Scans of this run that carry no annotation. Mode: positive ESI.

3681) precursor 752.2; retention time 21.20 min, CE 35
mz_array = [733.5, 717.1, 634.6, 628.6, 590.6, 559.8, 556.5, 542.1, 524.0, 523.0, 506.7, 506.1, 414.5, 402.1, 396.1, 388.2, 384.0, 378.0, 353.6, 350.1, 345.0, 338.0, 336.2, 333.6, 326.3, 325.1, 324.3, 323.1, 321.2, 312.2, 311.3, 309.4, 307.2, 291.8, 245.3, 231.1];
intensity_array = [17, 10, 14, 100, 12, 78, 10, 30, 17, 9, 13, 16, 16, 20, 9, 9, 17, 15, 18, 16, 21, 10, 34, 18, 17, 20, 12, 43, 12, 23, 33, 10, 11, 13, 9, 10];

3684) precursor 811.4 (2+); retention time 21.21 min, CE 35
mz_array = [1222.5, 1221.5, 1166.5, 1165.5, 1164.4, 1066.4, 1065.4, 994.4, 793.5, 792.7, 788.1, 737.5, 736.6, 727.6, 723.1, 722.4, 680.9, 680.0, 666.3, 665.7];
intensity_array = [11, 12, 6, 18, 18, 7, 10, 4, 9, 5, 14, 20, 100, 6, 16, 10, 17, 76, 14, 9];

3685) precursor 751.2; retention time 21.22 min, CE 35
mz_array = [735.3, 732.2, 711.2, 670.1, 573.2, 564.4, 559.0, 541.1, 537.7, 537.1, 523.2, 505.2, 448.9, 435.2, 419.2, 401.3, 389.1, 377.4, 365.2, 361.2, 352.9, 347.0, 345.2, 341.0, 335.1, 325.2, 323.2, 321.4, 311.2, 295.1, 291.2, 279.1, 252.9, 251.0, 241.1, 219.0];
intensity_array = [20, 24, 7, 8, 6, 6, 100, 28, 6, 14, 34, 21, 6, 7, 7, 23, 8, 23, 9, 8, 9, 31, 9, 8, 19, 43, 64, 9, 69, 7, 24, 18, 7, 9, 6, 8];

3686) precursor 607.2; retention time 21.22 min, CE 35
mz_array = [396.2, 395.1, 363.2];
intensity_array = [7, 100, 7];

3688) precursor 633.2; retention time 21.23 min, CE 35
mz_array = [619.9, 615.5, 614.8, 599.8, 598.8, 587.3, 571.2, 544.3, 543.6, 539.2, 525.0, 503.2, 494.2, 481.6, 480.1, 449.0, 431.3, 427.3, 287.8, 278.9, 273.0, 233.2, 209.2, 191.3];
intensity_array = [8, 10, 32, 7, 5, 10, 5, 5, 5, 4, 4, 6, 8, 7, 6, 6, 8, 5, 8, 17, 6, 4, 100, 12];

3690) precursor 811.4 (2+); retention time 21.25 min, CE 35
mz_array = [1222.5, 1221.5, 1166.4, 1165.5, 1164.5, 1066.4, 1065.5, 995.4, 994.4, 794.1, 793.2, 789.0, 788.1, 737.9, 737.0, 736.3, 727.6, 723.5, 722.6, 680.9, 680.1, 667.0, 666.1];
intensity_array = [10, 16, 5, 22, 28, 7, 11, 5, 7, 6, 11, 6, 24, 6, 85, 72, 7, 5, 24, 15, 100, 6, 30];

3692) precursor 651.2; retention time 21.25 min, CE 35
mz_array = [633.4, 623.3, 619.1, 615.3, 607.4, 590.9, 575.2, 556.2, 555.5, 537.2, 518.9, 502.4, 475.2, 457.2, 442.9, 431.2, 425.1, 399.0, 397.3, 395.4, 383.0, 371.2, 349.2, 341.1, 263.5, 184.0];
intensity_array = [36, 4, 77, 5, 6, 7, 7, 5, 9, 5, 12, 8, 5, 100, 6, 5, 13, 57, 9, 5, 7, 7, 4, 5, 6, 6];

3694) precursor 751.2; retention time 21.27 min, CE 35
mz_array = [735.8, 732.8, 719.3, 703.0, 701.3, 681.9, 656.1, 629.4, 589.2, 566.5, 559.1, 541.2, 535.0, 523.1, 466.8, 451.3, 436.5, 434.8, 401.3, 362.9, 355.9, 349.2, 335.2, 333.1, 324.9, 323.1, 321.3, 311.3, 305.0, 270.9, 269.2, 265.3, 251.2, 247.2, 243.2, 235.2];
intensity_array = [54, 42, 31, 14, 20, 23, 49, 15, 25, 29, 66, 18, 17, 63, 24, 12, 26, 11, 18, 18, 12, 11, 13, 19, 53, 100, 12, 21, 18, 14, 13, 11, 24, 20, 19, 13];

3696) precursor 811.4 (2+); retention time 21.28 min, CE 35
mz_array = [1222.5, 1221.4, 1166.5, 1165.4, 1164.4, 1066.4, 1065.4, 994.4, 793.9, 793.2, 788.4, 787.8, 737.4, 736.6, 727.6, 723.0, 722.3, 681.0, 680.1, 666.1];
intensity_array = [10, 7, 6, 14, 18, 7, 7, 5, 5, 9, 13, 7, 22, 100, 6, 14, 8, 12, 61, 25];

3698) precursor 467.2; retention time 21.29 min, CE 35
mz_array = [457.8, 449.1, 448.1, 439.2, 438.4, 437.0, 436.2, 435.3, 405.0, 402.3, 385.6, 380.3, 379.3, 369.5, 346.2, 337.2, 334.6, 305.0, 291.1, 285.2, 274.2, 273.1, 267.8, 225.0, 207.1, 189.2, 188.4, 186.9, 165.3, 161.3, 156.1, 149.2];
intensity_array = [25, 20, 18, 5, 4, 5, 14, 7, 6, 5, 5, 8, 4, 6, 13, 13, 8, 5, 6, 5, 5, 5, 5, 44, 100, 10, 5, 6, 12, 7, 5, 14];

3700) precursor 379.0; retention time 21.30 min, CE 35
mz_array = [311.0, 310.0];
intensity_array = [46, 100];

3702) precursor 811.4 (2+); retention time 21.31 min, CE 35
mz_array = [1222.5, 1221.5, 1166.5, 1165.4, 1164.4, 1066.4, 1065.4, 794.0, 793.0, 788.6, 787.9, 737.4, 736.6, 727.7, 723.0, 722.3, 681.0, 680.1, 666.6, 665.9];
intensity_array = [10, 9, 6, 18, 21, 7, 9, 5, 6, 10, 9, 27, 100, 7, 15, 8, 12, 67, 15, 14];

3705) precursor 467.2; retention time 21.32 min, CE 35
mz_array = [458.0, 456.4, 451.4, 449.3, 448.6, 442.7, 442.0, 437.9, 423.1, 422.1, 394.2, 385.5, 376.3, 369.9, 368.3, 365.1, 329.3, 327.1, 322.1, 320.9, 317.3, 308.3, 291.0, 243.1, 225.1, 224.2, 216.1, 207.0, 194.9, 189.3, 185.2, 165.0, 163.2, 149.4, 147.1];
intensity_array = [24, 11, 14, 30, 17, 4, 8, 6, 6, 7, 6, 5, 7, 16, 7, 4, 13, 6, 8, 6, 5, 10, 8, 8, 28, 17, 8, 100, 5, 5, 8, 4, 6, 12, 11];

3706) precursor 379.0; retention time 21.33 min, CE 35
mz_array = [311.0, 310.0];
intensity_array = [100, 80];

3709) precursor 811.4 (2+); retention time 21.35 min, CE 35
mz_array = [1222.5, 1221.4, 1166.5, 1165.5, 1164.4, 1066.4, 1065.4, 794.1, 793.1, 788.5, 787.8, 737.4, 736.5, 727.7, 723.2, 722.3, 680.6, 679.7, 666.1];
intensity_array = [7, 11, 5, 15, 19, 5, 9, 6, 7, 10, 8, 18, 100, 5, 11, 13, 46, 36, 21];

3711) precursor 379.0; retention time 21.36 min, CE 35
mz_array = [310.9, 310.0];
intensity_array = [100, 73];

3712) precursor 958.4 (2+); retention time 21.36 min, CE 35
mz_array = [1690.2, 1297.9, 1290.6, 1280.8, 1250.8, 1112.9, 1054.1, 1024.9, 940.3, 927.5, 926.3, 909.5, 795.2, 764.1, 746.2, 713.9, 497.3, 493.4, 492.1];
intensity_array = [14, 69, 8, 10, 23, 43, 24, 43, 19, 10, 100, 16, 17, 7, 26, 8, 31, 23, 25];

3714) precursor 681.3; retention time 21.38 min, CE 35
mz_array = [667.2, 663.1, 657.7, 653.3, 644.0, 634.6, 633.5, 631.6, 631.0, 629.0, 623.4, 622.7, 619.7, 588.6, 576.0, 564.2, 557.8, 552.1, 539.2, 535.7, 534.9, 520.6, 519.6, 499.7, 498.9, 494.7, 492.1, 471.9, 400.8, 396.1, 373.4, 372.2, 355.4, 337.3, 241.3, 211.9];
intensity_array = [100, 83, 16, 19, 16, 18, 17, 17, 20, 30, 19, 19, 34, 20, 17, 29, 20, 23, 46, 16, 16, 51, 16, 14, 24, 39, 22, 18, 17, 25, 35, 30, 38, 16, 25, 14];

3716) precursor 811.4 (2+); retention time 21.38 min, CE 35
mz_array = [1223.6, 1222.5, 1221.5, 1166.5, 1165.5, 1164.5, 1066.4, 1065.3, 995.4, 793.6, 788.1, 737.0, 736.2, 727.7, 722.7, 680.8, 680.0, 667.0, 666.1, 308.2];
intensity_array = [4, 11, 13, 7, 19, 24, 9, 11, 5, 11, 20, 100, 55, 8, 27, 15, 85, 7, 30, 4];

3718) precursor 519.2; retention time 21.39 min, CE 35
mz_array = [501.1, 483.1, 473.1, 465.7, 465.0, 459.1, 427.0, 417.2, 416.3, 396.2, 347.4, 345.2, 344.3, 343.2, 335.5, 325.3, 307.3, 289.4, 288.7, 284.3, 283.5, 271.3, 251.1, 241.3, 215.3, 187.4, 185.2, 184.1, 180.3, 168.9];
intensity_array = [77, 26, 20, 9, 8, 6, 4, 7, 8, 14, 6, 5, 54, 78, 13, 100, 6, 9, 5, 10, 6, 5, 60, 12, 7, 12, 6, 7, 6, 6];

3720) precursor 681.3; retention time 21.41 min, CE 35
mz_array = [668.8, 666.5, 662.4, 660.2, 653.4, 651.4, 649.2, 641.3, 630.7, 629.2, 622.3, 619.5, 614.1, 612.2, 564.1, 558.4, 552.0, 532.4, 531.7, 524.5, 521.8, 520.4, 495.7, 495.0, 473.3, 454.1, 450.5, 423.2, 412.6, 396.3, 374.0, 373.1, 356.8, 335.6, 315.9, 248.3];
intensity_array = [68, 39, 47, 28, 31, 30, 38, 27, 66, 38, 30, 100, 43, 28, 27, 35, 26, 48, 39, 57, 41, 32, 26, 39, 30, 36, 62, 34, 27, 31, 41, 98, 35, 38, 31, 44];

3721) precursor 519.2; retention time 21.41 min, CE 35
mz_array = [501.2, 487.2, 483.4, 474.4, 465.2, 459.8, 443.1, 432.7, 409.4, 376.4, 371.4, 344.3, 343.2, 339.2, 325.1, 311.3, 294.2, 265.2, 251.0, 205.4, 191.3, 172.9, 169.2];
intensity_array = [40, 6, 11, 9, 12, 5, 9, 4, 5, 11, 10, 44, 100, 11, 57, 10, 12, 6, 24, 6, 4, 4, 9];

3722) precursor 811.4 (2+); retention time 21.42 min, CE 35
mz_array = [1223.4, 1222.5, 1221.5, 1166.5, 1165.5, 1164.4, 1066.3, 1065.4, 995.4, 994.4, 794.0, 793.4, 788.9, 788.1, 737.0, 736.2, 727.9, 723.5, 722.6, 680.4, 679.7, 666.9, 666.0, 308.2];
intensity_array = [6, 16, 15, 7, 25, 29, 8, 13, 5, 8, 7, 10, 5, 23, 100, 68, 12, 6, 25, 63, 55, 9, 33, 5];

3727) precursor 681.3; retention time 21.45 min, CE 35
mz_array = [667.6, 666.9, 665.3, 663.4, 662.6, 657.9, 654.7, 652.5, 640.7, 629.2, 621.6, 620.6, 619.8, 613.9, 591.1, 583.4, 576.9, 551.4, 545.3, 519.6, 518.2, 516.1, 505.5, 494.7, 492.5, 476.6, 475.1, 415.5, 380.2, 373.8, 372.1, 371.1, 364.7, 333.2, 274.2, 240.3];
intensity_array = [25, 100, 24, 94, 75, 58, 23, 39, 37, 42, 84, 20, 60, 15, 16, 38, 38, 15, 16, 87, 23, 21, 15, 19, 18, 15, 45, 15, 22, 37, 30, 20, 16, 22, 25, 22];

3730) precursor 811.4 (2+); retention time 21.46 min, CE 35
mz_array = [1222.5, 1221.5, 1166.4, 1165.4, 1164.4, 1066.4, 1065.3, 995.4, 994.4, 794.0, 793.2, 788.1, 737.4, 736.6, 727.7, 723.0, 722.3, 680.4, 679.7, 666.9, 666.0];
intensity_array = [8, 10, 6, 15, 20, 6, 8, 4, 6, 4, 7, 19, 24, 100, 7, 15, 8, 46, 32, 6, 27];

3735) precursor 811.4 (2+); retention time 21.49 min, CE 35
mz_array = [1222.5, 1221.4, 1166.6, 1165.4, 1164.4, 1066.4, 1065.4, 995.3, 994.3, 793.7, 788.9, 788.2, 737.4, 736.6, 727.7, 723.0, 722.3, 680.4, 679.7, 666.6, 665.8];
intensity_array = [11, 10, 5, 18, 15, 8, 7, 4, 5, 8, 5, 14, 23, 100, 6, 13, 6, 50, 35, 15, 16];

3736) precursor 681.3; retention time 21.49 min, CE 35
mz_array = [667.4, 666.8, 663.1, 658.6, 653.0, 649.1, 648.2, 645.8, 645.2, 633.5, 628.7, 620.7, 620.1, 611.0, 601.2, 583.4, 582.3, 552.1, 535.4, 533.2, 529.3, 526.0, 521.3, 519.3, 515.2, 511.1, 498.3, 476.8, 464.3, 441.2, 433.5, 425.1, 398.4, 389.8, 325.5, 310.4];
intensity_array = [18, 46, 34, 99, 65, 14, 16, 58, 16, 100, 52, 19, 17, 29, 17, 24, 23, 55, 29, 26, 36, 34, 39, 27, 26, 19, 14, 40, 29, 21, 26, 24, 15, 28, 18, 14];

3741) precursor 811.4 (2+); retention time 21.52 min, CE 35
mz_array = [1222.5, 1221.4, 1166.5, 1165.5, 1164.5, 1066.5, 1065.5, 994.4, 794.0, 793.1, 789.2, 788.1, 737.9, 737.0, 736.3, 728.4, 727.6, 723.4, 722.6, 680.4, 679.7, 666.9, 666.1, 538.2, 308.2];
intensity_array = [16, 19, 6, 24, 33, 10, 18, 8, 6, 14, 5, 32, 7, 100, 95, 5, 9, 7, 35, 69, 58, 7, 42, 4, 6];

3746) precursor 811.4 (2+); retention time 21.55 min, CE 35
mz_array = [1222.5, 1221.5, 1166.5, 1165.4, 1164.5, 1066.4, 1065.4, 995.4, 994.4, 794.0, 793.1, 788.5, 787.8, 737.0, 736.2, 727.7, 723.4, 722.6, 680.9, 680.0, 666.5, 665.8];
intensity_array = [15, 16, 7, 18, 30, 7, 14, 5, 9, 5, 14, 15, 13, 100, 68, 9, 4, 27, 22, 93, 21, 19];

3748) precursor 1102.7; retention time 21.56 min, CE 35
mz_array = [1084.6, 1044.3, 989.3, 971.5, 893.3, 892.4, 891.4, 666.3, 665.2, 648.3, 647.2, 633.3, 632.3, 608.3, 607.2, 599.3, 536.5, 487.3, 486.3, 485.3, 391.3, 339.3];
intensity_array = [46, 23, 7, 5, 5, 7, 4, 100, 73, 25, 24, 4, 4, 13, 13, 6, 5, 9, 22, 17, 4, 7];

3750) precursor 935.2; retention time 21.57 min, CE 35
mz_array = [906.4, 903.4, 902.5, 901.7, 898.6, 893.9, 887.3, 879.1, 869.3, 860.9, 854.8, 853.3, 820.4, 802.1, 785.2, 772.0, 743.1, 725.6, 719.0, 688.3, 687.4, 686.1, 663.3, 627.1, 622.5, 586.3, 527.4, 522.5, 477.8, 471.2, 465.2, 456.5, 374.8, 345.2, 333.1, 291.8];
intensity_array = [20, 58, 55, 70, 19, 35, 40, 45, 66, 50, 42, 49, 38, 27, 21, 20, 28, 34, 27, 18, 22, 24, 51, 92, 100, 46, 28, 22, 46, 19, 41, 21, 21, 36, 63, 22];

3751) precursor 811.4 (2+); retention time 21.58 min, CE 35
mz_array = [1223.5, 1222.5, 1221.5, 1166.5, 1165.4, 1164.4, 1066.4, 1065.3, 994.4, 793.5, 788.0, 737.0, 736.2, 727.7, 723.5, 722.5, 680.5, 679.8, 666.9, 666.1, 308.3];
intensity_array = [4, 10, 12, 7, 17, 24, 9, 10, 6, 14, 18, 100, 56, 9, 4, 22, 70, 46, 9, 26, 4];

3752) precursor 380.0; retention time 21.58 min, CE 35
mz_array = [311.9, 311.0, 310.0];
intensity_array = [100, 32, 9];

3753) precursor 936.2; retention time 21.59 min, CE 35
mz_array = [918.2, 914.2, 909.6, 908.4, 901.6, 881.0, 870.1, 868.7, 848.9, 809.2, 804.4, 760.2, 756.3, 741.3, 737.4, 721.5, 698.5, 695.4, 684.0, 676.7, 675.6, 666.9, 627.3, 566.2, 518.8, 496.2, 453.5, 400.9, 376.2, 374.8];
intensity_array = [31, 10, 18, 79, 32, 92, 22, 18, 32, 70, 21, 41, 11, 20, 18, 9, 17, 26, 100, 31, 35, 10, 9, 35, 26, 59, 36, 13, 21, 21];

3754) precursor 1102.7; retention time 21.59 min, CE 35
mz_array = [1084.5, 1044.4, 1043.7, 989.5, 893.4, 892.4, 891.5, 746.1, 666.3, 665.2, 648.3, 647.3, 632.4, 608.1, 607.3, 504.3, 487.1, 486.3, 485.4, 391.2, 340.2, 339.2];
intensity_array = [40, 27, 4, 4, 7, 7, 5, 6, 100, 80, 30, 29, 4, 9, 14, 10, 7, 22, 16, 5, 5, 10];

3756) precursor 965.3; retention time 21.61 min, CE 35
mz_array = [948.2, 942.0, 939.3, 896.5, 895.8, 844.4, 832.5, 818.0, 803.4, 790.1, 766.3, 752.6, 704.4, 657.5, 626.9, 623.2, 546.0, 509.5, 492.9, 465.1, 422.2, 417.1, 411.0, 375.0, 371.3, 345.0, 342.1, 339.1, 333.2, 332.0, 331.1, 317.9, 314.2, 273.0];
intensity_array = [8, 7, 5, 7, 23, 11, 32, 6, 15, 47, 5, 12, 4, 8, 35, 6, 6, 5, 5, 44, 8, 5, 11, 28, 7, 7, 14, 66, 100, 4, 23, 31, 14, 5];

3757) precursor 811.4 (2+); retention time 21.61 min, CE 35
mz_array = [1222.5, 1221.5, 1166.5, 1165.5, 1164.4, 1066.4, 1065.4, 994.3, 794.0, 793.2, 788.1, 737.4, 736.6, 727.6, 722.7, 681.0, 680.0, 666.9, 666.1, 308.3];
intensity_array = [11, 12, 5, 17, 22, 7, 9, 6, 5, 7, 19, 17, 100, 4, 22, 14, 75, 6, 20, 4];

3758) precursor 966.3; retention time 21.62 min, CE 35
mz_array = [948.3, 934.4, 924.4, 916.4, 857.9, 852.6, 841.3, 821.4, 805.3, 772.4, 754.3, 744.2, 725.3, 701.3, 691.1, 653.7, 647.2, 644.4, 614.6, 494.1, 466.3, 465.1, 384.8, 376.4, 375.2, 345.2, 339.2, 333.1, 332.0, 331.0, 318.2, 317.0];
intensity_array = [57, 17, 100, 53, 60, 94, 11, 28, 8, 14, 8, 26, 35, 15, 24, 21, 8, 17, 8, 10, 58, 16, 21, 11, 17, 19, 35, 37, 10, 16, 28, 12];

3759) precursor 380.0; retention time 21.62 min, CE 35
mz_array = [312.0, 311.1, 310.0];
intensity_array = [100, 27, 6];

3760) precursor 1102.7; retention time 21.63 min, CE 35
mz_array = [1084.6, 1083.7, 1044.3, 989.3, 893.4, 892.4, 834.4, 666.3, 665.2, 648.3, 647.2, 633.4, 608.1, 607.3, 504.3, 486.3, 485.4, 391.2, 339.5];
intensity_array = [29, 5, 28, 5, 7, 4, 5, 100, 63, 26, 23, 6, 11, 5, 5, 18, 14, 4, 10];

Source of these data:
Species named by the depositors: Spinacia oleracea
Acquired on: LTQ-FT (Thermo Fisher Scientific)
This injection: cultivar: Wasesaradaakari; organism: Spinacia oleracea; treatment: UV cut film; tissue: leaf
Accession: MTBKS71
